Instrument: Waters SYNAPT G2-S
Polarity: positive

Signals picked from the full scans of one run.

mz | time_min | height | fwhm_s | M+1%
761.583 | 13.64 | 4.3e2 | 33 | -
340.309 | 13.64 | 3.9e2 | 48 | -
869.702 | 13.64 | 3.5e2 | 33 | -
910.703 | 13.64 | 2.8e2 | 11 | -
565.319 | 13.70 | 4.3e2 | 23 | -
661.461 | 13.70 | 4.2e2 | 28 | -
769.656 | 13.70 | 3.9e2 | 17 | -
932.508 | 13.70 | 3.2e2 | 13 | -
607.493 | 13.73 | 4.4e2 | 29 | -
902.698 | 13.73 | 4.1e2 | 17 | -
424.376 | 13.73 | 3.6e2 | 23 | -
633.504 | 13.73 | 3.1e2 | 27 | -
903.474 | 13.76 | 2.8e2 | 8 | -
745.586 | 13.79 | 4.8e2 | 47 | -
912.703 | 13.79 | 4.4e2 | 17 | -
817.568 | 13.83 | 4.4e2 | 51 | -
371.343 | 13.88 | 4.5e2 | 21 | -
884.639 | 13.88 | 4.3e2 | 19 | -
699.555 | 13.88 | 4.2e2 | 40 | -
759.493 | 13.88 | 3.6e2 | 15 | -
808.673 | 13.88 | 3.4e2 | 17 | -
483.376 | 13.88 | 3.3e2 | 17 | -
277.235 | 13.92 | 4.6e2 | 59 | -
325.233 | 13.92 | 4.4e2 | 15 | -
857.629 | 13.92 | 4.3e2 | 31 | -
571.471 | 13.92 | 4.2e2 | 55 | -
773.503 | 13.92 | 3.6e2 | 23 | -
948.760 | 13.92 | 3.4e2 | 15 | -
889.556 | 13.95 | 4.7e2 | 57 | -
523.407 | 13.95 | 4.6e2 | 21 | -
762.486 | 13.95 | 4.1e2 | 34 | -
663.481 | 13.95 | 3.6e2 | 29 | -
952.788 | 13.95 | 3.2e2 | 17 | -
832.585 | 13.98 | 4.5e2 | 40 | -
533.425 | 13.98 | 4.4e2 | 36 | -
931.726 | 13.98 | 4.1e2 | 17 | -
139.144 | 13.98 | 3.9e2 | 42 | -
741.635 | 14.02 | 4.8e2 | 97 | -
645.540 | 14.02 | 4.3e2 | 33 | -
843.504 | 14.02 | 4.3e2 | 17 | -
